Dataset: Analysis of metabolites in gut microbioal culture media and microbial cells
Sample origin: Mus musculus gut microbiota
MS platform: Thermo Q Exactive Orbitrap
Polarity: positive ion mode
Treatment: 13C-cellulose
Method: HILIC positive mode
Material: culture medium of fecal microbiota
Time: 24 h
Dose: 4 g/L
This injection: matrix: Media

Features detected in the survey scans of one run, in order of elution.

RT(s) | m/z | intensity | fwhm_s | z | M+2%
272 | 100.1124 | 5.0e5 | 17 | - | -
272 | 247.0918 | 4.9e5 | 9 | - | -
274 | 133.0990 | 1.5e6 | 36 | - | -
274 | 103.0545 | 1.5e6 | 17 | - | -
274 | 248.1134 | 7.9e5 | 16 | - | -
274 | 160.0967 | 5.2e5 | 13 | - | -
275 | 100.0396 | 3.0e6 | 10 | - | -
275 | 212.0736 | 3.0e6 | 10 | 1 | 7
275 | 331.0374 | 2.6e6 | 20 | 1 | -
275 | 132.1086 | 1.2e6 | 29 | - | -
275 | 201.0867 | 1.1e6 | 31 | - | -
275 | 255.0790 | 9.0e5 | 14 | - | -
275 | 316.1494 | 8.1e5 | 37 | - | -
275 | 115.0822 | 7.9e5 | 6 | - | -
275 | 229.1291 | 7.1e5 | 7 | - | -
275 | 300.1942 | 5.6e5 | 24 | - | -
275 | 227.1245 | 5.5e5 | 6 | - | -
275 | 263.0690 | 4.8e5 | 17 | - | -
276 | 117.0660 | 1.6e6 | 13 | - | -
276 | 118.0532 | 1.5e6 | 9 | - | -
276 | 285.0320 | 9.7e5 | 16 | - | -
276 | 224.1023 | 8.2e5 | 10 | - | -
276 | 117.0562 | 8.0e5 | 9 | - | -
276 | 69.0706 | 7.0e5 | 30 | - | -
276 | 127.0502 | 5.2e5 | 20 | - | -
276 | 77.0383 | 4.5e5 | 9 | - | -
278 | 242.1492 | 5.9e5 | 6 | - | -
279 | 215.0925 | 2.6e6 | 19 | - | -
279 | 143.0813 | 2.5e6 | 19 | - | -
279 | 216.0856 | 5.9e5 | 23 | - | -
281 | 132.0977 | 2.1e6 | 13 | - | -
282 | 149.1015 | 1.0e6 | 11 | - | -
282 | 130.0499 | 7.6e5 | 33 | - | -
282 | 208.0825 | 6.7e5 | 9 | - | -
282 | 326.1700 | 5.7e5 | 14 | - | -
282 | 186.1235 | 5.7e5 | 7 | - | -
282 | 307.0767 | 5.7e5 | 4 | - | -
282 | 206.1018 | 5.6e5 | 7 | - | -
282 | 317.1810 | 5.5e5 | 17 | - | -
282 | 292.1645 | 5.5e5 | 10 | - | -
282 | 231.1699 | 5.4e5 | 16 | - | -
284 | 177.1019 | 2.8e6 | 10 | - | -
284 | 77.0385 | 1.6e6 | 7 | - | -
284 | 129.0658 | 1.2e6 | 23 | - | -
284 | 237.0863 | 7.9e5 | 29 | - | -
284 | 240.1104 | 7.6e5 | 10 | - | -
284 | 392.1805 | 6.0e5 | 7 | - | -
285 | 166.0762 | 3.7e6 | 10 | - | -
285 | 223.1072 | 2.8e6 | 11 | - | -
285 | 120.0745 | 2.2e6 | 6 | - | -
285 | 91.0539 | 1.9e6 | 6 | - | -
285 | 151.9835 | 7.4e5 | 20 | - | -
286 | 120.0755 | 5.4e6 | 11 | - | -
286 | 169.0605 | 4.5e6 | 19 | - | -
286 | 248.0693 | 1.1e6 | 19 | - | -
286 | 115.0825 | 1.1e6 | 16 | - | -
288 | 351.1654 | 3.4e6 | 14 | - | -
288 | 171.1125 | 2.7e6 | 23 | - | -
288 | 120.0880 | 1.9e6 | 10 | - | -
288 | 87.0923 | 1.2e6 | 19 | - | -
288 | 116.0837 | 1.2e6 | 26 | - | -
289 | 217.1179 | 1.6e6 | 64 | - | -
291 | 77.0386 | 3.1e6 | 24 | - | -
291 | 158.0269 | 1.3e6 | 80 | - | -
291 | 232.1288 | 9.3e5 | 9 | - | -
292 | 166.0299 | 5.4e6 | 26 | - | -
292 | 120.0463 | 3.7e6 | 27 | - | -
292 | 128.1075 | 2.8e6 | 31 | - | -
292 | 91.0539 | 2.7e6 | 11 | - | -
292 | 119.0730 | 2.1e6 | 21 | - | -
292 | 148.0756 | 1.9e6 | 29 | - | -
292 | 97.0764 | 1.9e6 | 24 | - | -
292 | 166.1125 | 1.3e6 | 17 | - | -
292 | 237.9985 | 1.1e6 | 13 | - | -
292 | 61.1619 | 5.1e5 | 21 | - | -
294 | 209.0408 | 2.7e6 | 13 | - | -
294 | 190.0860 | 2.5e6 | 26 | - | -
294 | 207.1124 | 2.3e6 | 10 | - | -
294 | 261.1585 | 1.7e6 | 11 | - | -
294 | 144.0806 | 1.4e6 | 7 | - | -
295 | 251.1245 | 4.2e6 | 11 | - | -
295 | 104.0578 | 2.1e6 | 27 | - | -
295 | 127.0631 | 1.2e6 | 10 | - | -
295 | 189.1230 | 1.1e6 | 21 | - | -
295 | 165.0776 | 9.7e5 | 9 | - | -
295 | 231.9926 | 5.2e5 | 10 | - | -
296 | 175.1159 | 3.2e6 | 23 | - | -
296 | 331.1644 | 2.5e6 | 13 | - | -
296 | 268.1325 | 2.1e6 | 19 | - | -
296 | 197.1031 | 2.1e6 | 11 | - | -
296 | 245.1127 | 1.4e6 | 7 | - | -
296 | 200.0915 | 1.4e6 | 9 | - | -
296 | 93.1211 | 1.1e6 | 10 | - | -
296 | 104.0616 | 1.0e6 | 16 | - | -
296 | 249.1225 | 5.1e5 | 14 | - | -
296 | 389.0786 | 4.9e5 | 16 | - | -
298 | 552.1615 | 1.7e6 | 13 | - | -
298 | 157.0968 | 1.1e6 | 16 | - | -
298 | 79.0541 | 1.1e6 | 7 | - | -
298 | 93.0703 | 9.3e5 | 16 | - | -
299 | 174.1130 | 4.4e6 | 30 | - | -
299 | 120.1155 | 3.5e6 | 21 | - | -
299 | 120.0449 | 3.2e6 | 31 | - | -
299 | 259.1283 | 2.9e6 | 21 | - | -
299 | 79.0548 | 1.1e6 | 21 | - | -
299 | 119.0687 | 9.3e5 | 13 | - | -
299 | 127.1042 | 9.1e5 | 11 | - | -
301 | 275.1019 | 3.2e6 | 20 | - | -
301 | 188.0679 | 1.6e6 | 19 | - | -
301 | 387.0833 | 1.6e6 | 7 | - | -
301 | 121.0648 | 1.5e6 | 16 | - | -
301 | 120.0911 | 1.1e6 | 17 | - | -
301 | 108.0527 | 1.1e6 | 20 | - | -
301 | 103.0519 | 8.3e5 | 17 | - | -
301 | 167.0317 | 4.8e5 | 29 | - | -
302 | 114.0663 | 4.8e6 | 10 | - | -
302 | 205.1179 | 1.4e6 | 11 | - | -
302 | 166.1058 | 1.3e6 | 17 | - | -
302 | 173.1092 | 1.2e6 | 14 | - | -
302 | 120.0679 | 9.8e5 | 19 | - | -
302 | 120.0956 | 7.5e5 | 27 | - | -
304 | 166.0976 | 3.7e6 | 23 | - | -
304 | 166.1017 | 2.1e6 | 26 | - | -
304 | 136.0755 | 1.8e6 | 30 | - | -
304 | 122.0811 | 5.4e5 | 29 | - | -
305 | 120.0881 | 2.2e6 | 16 | - | -
305 | 246.1443 | 1.8e6 | 30 | - | -
305 | 212.1026 | 1.6e6 | 10 | - | -
305 | 120.0701 | 1.3e6 | 19 | - | -
305 | 172.1061 | 1.3e6 | 10 | - | -
305 | 612.4235 | 1.2e6 | 11 | - | -
305 | 209.1283 | 5.3e5 | 13 | - | -
305 | 326.0364 | 5.0e5 | 10 | - | -
306 | 120.0723 | 1.7e6 | 21 | - | -
306 | 121.0707 | 1.1e6 | 14 | - | -
306 | 139.0524 | 9.4e5 | 11 | - | -
306 | 119.0493 | 9.1e5 | 10 | - | -
306 | 388.1524 | 9.0e5 | 16 | - | -
306 | 105.0701 | 4.9e5 | 29 | - | -
306 | 212.1389 | 4.6e5 | 14 | - | -
308 | 302.1240 | 2.4e6 | 11 | - | -
308 | 196.0965 | 1.3e6 | 19 | - | -
308 | 245.9740 | 1.2e6 | 10 | - | -
308 | 276.1369 | 1.1e6 | 7 | - | -
309 | 334.1319 | 1.4e6 | 9 | - | -
309 | 138.0912 | 8.5e5 | 7 | - | -
309 | 500.2332 | 7.6e5 | 26 | - | -
309 | 196.0842 | 6.6e5 | 10 | - | -
311 | 166.0276 | 4.9e6 | 33 | - | -
311 | 234.1484 | 1.0e6 | 16 | - | -
311 | 237.0978 | 9.9e5 | 19 | - | -
312 | 252.0948 | 1.4e6 | 13 | - | -
312 | 194.0841 | 1.1e6 | 31 | - | -
314 | 144.1018 | 4.7e6 | 19 | - | -
314 | 193.0970 | 3.1e6 | 20 | - | -
314 | 185.0917 | 1.2e6 | 16 | - | -
314 | 268.1396 | 1.0e6 | 10 | - | -
314 | 135.1013 | 8.4e5 | 9 | - | -
314 | 151.0423 | 7.4e5 | 14 | - | -
315 | 395.1912 | 2.1e6 | 13 | - | -
315 | 351.1652 | 9.6e5 | 9 | - | -
315 | 138.0489 | 9.4e5 | 10 | - | -
315 | 182.0267 | 8.8e5 | 10 | - | -
315 | 564.2267 | 6.0e5 | 10 | - | -
315 | 268.1033 | 5.7e5 | 14 | - | -
316 | 140.0705 | 2.7e6 | 20 | - | -
316 | 209.1031 | 1.4e6 | 9 | - | -
316 | 183.0761 | 1.1e6 | 26 | - | -
316 | 251.1497 | 1.1e6 | 6 | - | -
316 | 186.0759 | 1.0e6 | 14 | - | -
316 | 227.1022 | 9.8e5 | 10 | - | -
316 | 220.1175 | 8.5e5 | 7 | - | -
316 | 147.0221 | 8.4e5 | 9 | - | -
316 | 261.1228 | 6.3e5 | 13 | - | -
318 | 169.0605 | 5.2e6 | 14 | - | -
318 | 134.0600 | 1.2e6 | 24 | - | -
319 | 148.0966 | 3.0e6 | 23 | - | -
319 | 361.2071 | 1.3e6 | 10 | - | -
319 | 148.0910 | 7.5e5 | 14 | - | -
319 | 206.1019 | 7.0e5 | 14 | - | -
319 | 231.9925 | 5.9e5 | 17 | - | -
319 | 287.1240 | 5.7e5 | 14 | - | -
321 | 186.0869 | 5.1e6 | 13 | - | -
321 | 229.9970 | 4.5e6 | 46 | - | -
321 | 230.0953 | 1.9e6 | 36 | - | -
321 | 128.0817 | 8.1e5 | 9 | - | -
321 | 133.1096 | 7.9e5 | 19 | - | -
321 | 151.9832 | 7.9e5 | 9 | - | -
322 | 247.1071 | 5.6e6 | 16 | 1 | -
322 | 241.0580 | 4.2e6 | 14 | - | -
322 | 184.0826 | 3.8e6 | 14 | - | -
322 | 255.1332 | 2.8e6 | 23 | - | -
322 | 502.2647 | 2.5e6 | 58 | - | -
322 | 152.0703 | 1.8e6 | 17 | - | -
322 | 285.1009 | 1.8e6 | 13 | - | -
322 | 126.0773 | 1.6e6 | 10 | - | -
322 | 176.0915 | 1.2e6 | 17 | - | -
322 | 175.1074 | 1.1e6 | 19 | - | -
322 | 168.0322 | 1.1e6 | 6 | - | -
322 | 320.0724 | 1.0e6 | 10 | - | -
322 | 317.1810 | 1.0e6 | 13 | - | -
322 | 381.1755 | 9.6e5 | 11 | - | -
322 | 70.0656 | 9.0e5 | 10 | - | -
322 | 344.1805 | 8.4e5 | 10 | - | -
322 | 312.1657 | 8.2e5 | 11 | - | -
322 | 430.1708 | 7.1e5 | 14 | - | -
322 | 255.1443 | 6.9e5 | 29 | - | -
324 | 132.0928 | 3.0e6 | 30 | - | -
324 | 235.0742 | 2.7e6 | 16 | - | -
324 | 156.0878 | 1.7e6 | 21 | - | -
324 | 245.1127 | 1.5e6 | 11 | - | -
324 | 271.0740 | 1.2e6 | 17 | - | -
324 | 224.0913 | 9.2e5 | 24 | - | -
324 | 112.0507 | 8.7e5 | 13 | - | -
324 | 182.0922 | 8.1e5 | 33 | - | -
325 | 275.1243 | 4.9e6 | 36 | 1 | -
325 | 254.1129 | 4.6e6 | 17 | - | -
325 | 212.0406 | 2.4e6 | 20 | - | -
325 | 191.0481 | 2.3e6 | 11 | - | -
325 | 238.0792 | 1.9e6 | 9 | - | -
325 | 190.1070 | 1.4e6 | 20 | - | -
325 | 274.0849 | 1.1e6 | 11 | - | -
325 | 307.0951 | 9.2e5 | 10 | - | -
325 | 139.1187 | 8.6e5 | 26 | - | -
326 | 132.1153 | 1.8e6 | 21 | - | -
326 | 181.0604 | 1.2e6 | 11 | - | -
328 | 164.0704 | 1.7e6 | 17 | - | -
328 | 132.1204 | 1.7e6 | 16 | - | -
329 | 173.1283 | 2.7e6 | 51 | - | -
329 | 132.0844 | 2.6e6 | 7 | - | -
329 | 210.1232 | 1.3e6 | 23 | - | -
329 | 383.8636 | 1.3e6 | 16 | - | -
329 | 91.1136 | 1.1e6 | 11 | - | -
329 | 133.1457 | 5.4e5 | 14 | - | -
331 | 132.1100 | 5.1e6 | 26 | - | -
331 | 319.1154 | 4.2e6 | 14 | - | -
331 | 242.1128 | 9.5e5 | 14 | - | -
331 | 532.4347 | 4.6e5 | 7 | - | -
332 | 200.1642 | 3.5e6 | 17 | - | -
332 | 87.0939 | 3.4e6 | 41 | - | -
332 | 86.1019 | 1.4e6 | 14 | - | -
332 | 198.0869 | 9.6e5 | 20 | - | -
332 | 155.0811 | 4.7e5 | 9 | - | -
333 | 450.2097 | 3.5e6 | 13 | 1 | 51
333 | 237.1229 | 2.0e6 | 13 | - | -
333 | 87.1030 | 1.9e6 | 14 | - | -
333 | 75.0316 | 1.2e6 | 10 | - | -
333 | 86.1053 | 1.1e6 | 11 | - | -
333 | 503.2676 | 1.0e6 | 11 | - | -
335 | 86.1185 | 3.3e6 | 16 | - | -
335 | 321.1106 | 2.1e6 | 13 | - | -
335 | 578.4391 | 1.9e6 | 21 | 1 | -
335 | 235.1184 | 1.7e6 | 10 | - | -
335 | 325.0876 | 1.7e6 | 19 | - | -
335 | 172.1077 | 1.3e6 | 6 | - | -
335 | 263.1958 | 1.1e6 | 17 | - | -
335 | 385.1705 | 9.8e5 | 30 | - | -
335 | 168.0652 | 5.1e5 | 16 | - | -
336 | 138.1216 | 2.8e6 | 20 | - | -
336 | 264.1084 | 9.4e5 | 9 | - | -
338 | 253.1290 | 2.5e6 | 48 | - | -
338 | 275.0623 | 2.4e6 | 23 | - | -
338 | 212.1025 | 2.0e6 | 17 | - | -
338 | 132.0853 | 1.7e6 | 41 | - | -
338 | 557.3635 | 1.6e6 | 23 | - | -
338 | 154.0836 | 1.4e6 | 6 | - | -
338 | 434.1793 | 1.3e6 | 13 | - | -
338 | 259.1395 | 1.1e6 | 7 | - | -
338 | 214.0741 | 9.7e5 | 11 | - | -
338 | 132.2533 | 8.8e5 | 31 | - | -
339 | 214.0021 | 5.0e6 | 24 | - | -
339 | 229.1177 | 2.7e6 | 16 | - | -
339 | 132.1442 | 2.1e6 | 24 | - | -
339 | 287.1020 | 1.5e6 | 10 | - | -
339 | 249.0977 | 8.6e5 | 11 | - | -
341 | 227.1386 | 3.2e6 | 16 | - | -
341 | 139.0978 | 2.2e6 | 16 | - | -
341 | 132.0863 | 1.7e6 | 17 | - | -
341 | 76.0948 | 1.7e6 | 21 | - | -
341 | 199.1074 | 1.0e6 | 14 | - | -
341 | 215.0927 | 8.1e5 | 9 | - | -
341 | 262.0851 | 7.9e5 | 10 | - | -
341 | 111.0918 | 7.6e5 | 9 | - | -
341 | 271.1393 | 7.3e5 | 7 | - | -
342 | 287.1707 | 2.2e6 | 17 | - | -
342 | 153.0656 | 1.5e6 | 17 | - | -
342 | 315.1574 | 1.4e6 | 11 | - | -
342 | 209.1281 | 1.4e6 | 11 | - | -
342 | 87.1030 | 1.2e6 | 14 | - | -
342 | 215.9978 | 7.9e5 | 19 | - | -
342 | 212.1389 | 7.2e5 | 7 | - | -
342 | 176.0915 | 6.3e5 | 11 | - | -
342 | 330.1555 | 5.3e5 | 7 | - | -
343 | 184.0635 | 5.5e6 | 13 | - | -
343 | 173.0918 | 3.0e6 | 16 | - | -
343 | 196.9755 | 6.6e5 | 14 | - | -
343 | 305.1602 | 6.1e5 | 13 | - | -
345 | 272.1631 | 1.6e6 | 9 | - | -
345 | 158.0809 | 1.5e6 | 17 | - | -
345 | 157.0970 | 1.5e6 | 11 | - | -
346 | 209.0917 | 2.9e6 | 16 | - | -
346 | 143.1177 | 1.9e6 | 9 | - | -
346 | 222.0949 | 1.8e6 | 21 | - | -
346 | 192.0652 | 7.7e5 | 17 | - | -
346 | 276.1277 | 5.7e5 | 17 | - | -
348 | 408.1535 | 6.5e5 | 11 | - | -
348 | 274.1392 | 6.5e5 | 17 | - | -
348 | 135.1014 | 6.4e5 | 17 | - | -
349 | 208.0964 | 2.2e6 | 21 | 1 | -
351 | 164.0565 | 2.1e6 | 13 | - | -
351 | 226.0949 | 1.4e6 | 16 | - | -
351 | 126.0773 | 9.4e5 | 11 | - | -
351 | 665.3109 | 9.1e5 | 13 | - | -
351 | 445.0578 | 8.7e5 | 9 | - | -
351 | 436.1841 | 6.5e5 | 17 | - | -
351 | 604.2951 | 6.4e5 | 13 | - | -
351 | 134.1103 | 4.6e5 | 6 | - | -
352 | 112.0507 | 4.0e6 | 14 | - | -
352 | 86.1177 | 2.0e6 | 20 | - | -
352 | 294.1805 | 1.6e6 | 19 | - | -
352 | 132.1191 | 1.5e6 | 10 | - | -
352 | 207.1853 | 9.8e5 | 11 | - | -
352 | 110.0714 | 6.6e5 | 13 | - | -
353 | 392.1475 | 2.8e6 | 11 | - | -
353 | 188.1108 | 8.8e5 | 14 | - | -
355 | 271.1758 | 2.9e6 | 14 | - | -
355 | 425.7411 | 2.4e6 | 11 | 2 | -
355 | 660.2998 | 1.3e6 | 11 | - | -
355 | 326.1813 | 8.7e5 | 7 | - | -
355 | 80.0501 | 8.6e5 | 10 | - | -
355 | 167.0814 | 6.8e5 | 10 | - | -
356 | 137.1184 | 3.9e6 | 21 | - | -
356 | 90.1102 | 2.6e6 | 17 | - | -
356 | 137.0454 | 2.3e6 | 11 | - | -
356 | 115.0755 | 1.4e6 | 11 | - | -
356 | 388.1524 | 1.3e6 | 9 | - | -
356 | 277.1388 | 8.1e5 | 13 | - | -
356 | 189.0325 | 7.7e5 | 10 | - | -
358 | 124.0587 | 3.0e6 | 11 | - | -
358 | 84.0813 | 2.4e6 | 36 | - | -
358 | 388.2720 | 2.4e6 | 9 | - | -
358 | 344.1808 | 1.4e6 | 20 | - | -
358 | 747.3306 | 1.2e6 | 4 | - | -
358 | 193.1697 | 1.2e6 | 11 | - | -
358 | 383.8638 | 8.4e5 | 10 | - | -
358 | 185.0918 | 7.0e5 | 24 | - | -
359 | 309.0896 | 3.6e6 | 9 | - | -
359 | 273.0897 | 3.0e6 | 16 | - | -
359 | 215.1024 | 7.8e5 | 9 | - | -
359 | 144.0653 | 7.7e5 | 56 | - | -
361 | 448.2278 | 3.5e6 | 7 | - | -
361 | 157.0605 | 3.3e6 | 7 | - | -
361 | 317.1336 | 3.2e6 | 9 | - | -
361 | 81.0453 | 3.2e6 | 6 | - | -
361 | 307.0952 | 2.9e6 | 9 | 1 | -
361 | 248.1124 | 2.5e6 | 9 | - | -
361 | 86.0752 | 2.1e6 | 51 | - | -
361 | 479.1794 | 1.9e6 | 7 | - | -
361 | 413.0858 | 1.8e6 | 6 | - | -
361 | 294.1540 | 1.4e6 | 10 | - | -
361 | 107.0494 | 1.3e6 | 26 | - | -
361 | 449.1690 | 1.2e6 | 6 | - | -
361 | 346.1962 | 1.2e6 | 6 | - | -
361 | 326.0286 | 1.2e6 | 9 | - | -
361 | 198.0870 | 1.1e6 | 4 | - | -
361 | 303.1005 | 1.0e6 | 6 | - | -
361 | 249.0977 | 1.0e6 | 10 | - | -
361 | 278.1154 | 9.0e5 | 7 | - | -
361 | 283.1281 | 8.4e5 | 7 | - | -
361 | 200.0923 | 8.2e5 | 16 | - | -
361 | 473.1685 | 7.8e5 | 7 | - | -
361 | 362.1368 | 7.4e5 | 11 | - | -
361 | 86.1058 | 6.2e5 | 13 | - | -
362 | 289.0847 | 3.5e6 | 11 | - | -
362 | 323.0722 | 3.0e6 | 9 | - | -
362 | 232.1287 | 2.5e6 | 9 | - | -
362 | 514.2521 | 1.8e6 | 9 | - | -
362 | 416.1473 | 1.8e6 | 14 | - | -
362 | 159.0763 | 1.8e6 | 10 | - | -
362 | 445.1920 | 1.7e6 | 6 | - | -
362 | 339.1000 | 1.7e6 | 6 | - | -
362 | 305.9751 | 1.5e6 | 7 | - | -
362 | 222.0870 | 1.4e6 | 7 | - | -
362 | 538.2598 | 1.3e6 | 6 | - | -
362 | 175.0864 | 1.3e6 | 16 | - | -
362 | 576.2852 | 1.1e6 | 7 | - | -
362 | 182.9601 | 9.9e5 | 6 | - | -
362 | 162.1340 | 9.7e5 | 14 | - | -
362 | 106.9987 | 9.5e5 | 7 | - | -
362 | 114.0915 | 9.3e5 | 11 | - | -
362 | 178.0609 | 7.0e5 | 10 | - | -
363 | 144.0804 | 2.8e6 | 14 | - | -
363 | 441.2332 | 2.2e6 | 37 | - | -
363 | 130.0498 | 1.9e6 | 9 | - | -
363 | 360.1867 | 1.5e6 | 7 | - | -
363 | 330.1651 | 1.4e6 | 16 | - | -
363 | 281.1238 | 1.2e6 | 7 | - | -
363 | 362.1911 | 7.4e5 | 11 | - | -
363 | 354.1653 | 7.0e5 | 7 | - | -
365 | 95.0607 | 2.5e6 | 9 | - | -
